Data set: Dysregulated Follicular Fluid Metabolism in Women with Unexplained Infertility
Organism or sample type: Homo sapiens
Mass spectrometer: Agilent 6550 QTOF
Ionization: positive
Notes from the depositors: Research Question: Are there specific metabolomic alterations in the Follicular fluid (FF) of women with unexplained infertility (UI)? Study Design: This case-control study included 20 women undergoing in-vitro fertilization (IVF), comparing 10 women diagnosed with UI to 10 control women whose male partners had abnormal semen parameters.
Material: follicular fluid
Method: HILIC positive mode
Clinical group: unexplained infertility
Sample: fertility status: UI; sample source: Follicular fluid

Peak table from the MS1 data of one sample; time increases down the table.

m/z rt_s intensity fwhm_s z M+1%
448.793 306 3.0e3 41 - -
289.232 306 3.0e3 47 - -
511.331 306 3.0e3 60 - -
355.241 310 5.4e3 104 - -
603.356 310 4.8e3 67 - -
456.302 310 4.8e3 96 - -
168.111 310 4.3e3 227 - -
491.306 310 3.5e3 66 - -
367.241 310 3.2e3 74 - -
437.285 310 3.2e3 85 - -
577.375 310 3.2e3 56 - -
434.277 310 3.1e3 39 - -
347.229 310 2.9e3 49 - -
539.346 310 2.8e3 48 - -
381.752 310 2.7e3 19 - -
420.274 314 4.9e3 63 - -
699.130 314 4.7e3 27 - -
215.148 314 4.4e3 95 - -
615.366 314 4.3e3 60 - -
332.274 314 4.1e3 95 - -
285.237 314 3.9e3 92 - -
139.049 314 3.8e3 38 - -
527.337 314 3.8e3 88 - -
532.381 314 3.8e3 23 - -
285.192 314 3.7e3 60 - -
477.311 314 3.7e3 74 - -
385.261 314 3.7e3 52 - -
296.205 314 3.5e3 230 - -
328.279 314 3.5e3 44 - -
636.417 314 3.4e3 52 - -
417.270 314 3.4e3 60 - -
130.132 314 3.4e3 23 - -
212.156 314 3.2e3 209 - -
474.306 314 3.2e3 30 - -
681.470 314 3.0e3 26 - -
356.274 314 2.9e3 40 - -
391.753 314 2.8e3 30 - -
411.271 317 4.7e3 81 - -
822.408 317 4.7e3 27 - -
391.275 317 4.0e3 88 - -
377.751 317 3.9e3 60 - -
283.192 317 3.9e3 56 - -
582.375 317 3.9e3 52 - -
340.234 317 3.9e3 56 - -
610.394 317 3.8e3 58 - -
383.238 317 3.8e3 78 - -
384.758 317 3.7e3 46 - -
327.718 317 3.7e3 42 - -
375.754 317 3.7e3 49 - -
551.351 317 3.6e3 45 - -
346.228 317 3.5e3 56 - -
695.452 317 3.5e3 19 - -
623.393 317 3.4e3 70 - -
711.451 317 3.4e3 52 - -
434.790 317 3.4e3 41 - -
624.410 317 3.3e3 56 - -
385.297 317 3.2e3 53 - -
425.275 317 3.2e3 41 - -
709.469 317 3.1e3 19 - -
541.358 317 2.9e3 41 - -
447.797 317 2.9e3 38 - -
369.219 321 6.1e3 74 - -
683.452 321 4.6e3 30 - -
482.125 321 4.2e3 48 - -
529.332 321 4.1e3 45 - -
691.144 321 4.0e3 34 - -
478.077 321 3.9e3 27 - -
714.598 321 3.6e3 31 - -
453.295 321 3.4e3 38 - -
379.102 321 3.4e3 15 - -
318.713 321 3.4e3 38 - -
424.264 321 3.4e3 23 - -
557.362 321 3.3e3 31 - -
370.240 321 3.2e3 55 - -
451.299 321 3.2e3 70 - -
254.103 321 3.2e3 49 - -
169.096 321 3.0e3 31 - -
829.392 321 3.0e3 23 - -
404.268 321 2.9e3 41 - -
514.322 325 5.8e3 38 - -
542.348 325 5.3e3 45 - -
404.102 325 4.1e3 15 - -
406.275 325 4.1e3 60 - -
903.213 325 4.1e3 19 - -
320.711 325 4.0e3 59 - -
563.136 325 4.0e3 15 - -
349.237 325 3.9e3 49 - -
820.408 325 3.8e3 23 - -
405.268 325 3.8e3 45 - -
612.408 325 3.5e3 49 - -
441.796 325 3.3e3 60 - -
567.362 325 3.2e3 31 - -
286.186 325 2.9e3 84 - -
254.139 325 2.9e3 27 - -
383.752 325 2.9e3 45 - -
152.056 329 5.6e3 74 - -
678.496 329 4.9e3 15 - -
794.377 329 4.7e3 45 - -
549.482 329 4.7e3 19 - -
487.234 329 4.3e3 66 - -
792.377 329 4.2e3 45 - -
403.271 329 3.8e3 15 - -
463.309 329 3.4e3 29 - -
327.213 329 3.3e3 49 - -
801.362 329 3.3e3 19 - -
459.294 329 3.3e3 30 - -
339.032 329 3.2e3 37 - -
468.134 329 2.8e3 41 - -
587.336 333 5.1e3 63 - -
495.145 333 4.9e3 64 - -
399.269 333 4.6e3 71 - -
381.079 333 4.2e3 44 - -
397.270 333 3.9e3 74 - -
304.279 333 3.9e3 37 - -
396.258 333 3.8e3 34 - -
418.273 333 3.4e3 46 - -
398.271 333 3.4e3 23 - -
541.367 333 3.2e3 42 - -
553.242 336 6.5e3 76 - -
553.380 336 4.5e3 224 - -
375.257 336 3.7e3 88 - -
441.294 336 3.6e3 22 - -
425.290 336 3.4e3 25 - -
453.304 336 3.0e3 25 - -
537.389 340 4.4e3 43 - -
685.430 340 3.6e3 22 - -
319.132 344 5.3e3 25 - -
347.124 344 5.1e3 54 - -
216.132 344 3.8e3 275 - -
398.275 344 3.6e3 25 - -
385.268 344 3.4e3 40 - -
363.752 344 3.2e3 37 - -
189.169 344 2.9e3 22 - -
243.226 347 5.8e3 64 - -
190.201 347 4.7e3 18 - -
297.237 347 3.9e3 77 - -
375.315 347 3.7e3 45 - -
424.258 347 3.6e3 102 - -
317.112 347 3.4e3 18 - -
212.185 347 3.4e3 18 - -
428.299 347 3.3e3 60 - -
305.112 347 3.3e3 22 - -
609.385 347 3.0e3 18 - -
402.164 347 2.9e3 18 - -
258.189 347 2.7e3 25 - -
356.273 351 3.4e3 25 - -
343.241 351 2.7e3 18 - -
263.072 351 2.7e3 26 - -
462.268 351 2.6e3 22 - -
141.101 354 3.8e3 60 - -
328.233 354 3.2e3 40 - -
377.221 354 3.0e3 37 - -
267.134 358 5.9e3 143 - -
277.115 358 3.5e3 85 - -
254.102 358 3.0e3 18 - -
280.177 358 2.4e3 33 - -
103.038 362 6.4e3 35 - -
231.143 362 6.0e3 278 - -
426.987 362 5.5e3 28 - -
381.185 362 5.0e3 47 - -
309.095 362 4.6e3 47 - -
449.241 362 3.7e3 21 - -
132.101 362 3.6e3 29 - -
275.275 362 2.8e3 36 - -
243.142 362 2.8e3 25 - -
209.137 362 2.6e3 15 - -
608.083 366 6.1e3 53 - -
496.242 366 6.0e3 22 - -
221.100 366 5.4e3 28 - -
394.203 366 4.4e3 58 - -
310.169 366 4.3e3 88 - -
305.063 366 4.1e3 21 - -
674.028 372 6.0e3 49 - -
793.985 372 3.1e3 29 - -
291.134 376 6.1e3 105 - -
724.393 376 4.6e3 68 - -
376.186 376 3.8e3 741 - -
158.126 379 6.1e3 83 - -
335.175 379 6.0e3 751 - -
127.085 379 5.9e3 287 - -
396.266 379 5.4e3 16 - -
142.132 379 5.4e3 101 - -
229.163 379 5.3e3 123 - -
188.137 379 5.1e3 150 - -
181.143 379 4.8e3 59 - -
284.168 379 4.6e3 200 - -
346.175 379 4.3e3 426 - -
302.185 379 3.1e3 100 - -
425.293 382 6.5e3 16 - -
579.316 382 6.5e3 24 - -
561.302 382 6.3e3 16 - -
318.145 382 6.3e3 704 - -
459.181 382 6.2e3 28 - -
481.277 382 6.2e3 35 - -
370.252 382 6.1e3 13 - -
261.125 382 5.9e3 27 - -
170.127 382 5.7e3 297 - -
382.251 382 5.7e3 19 - -
295.165 382 5.6e3 748 - -
517.201 382 5.1e3 45 - -
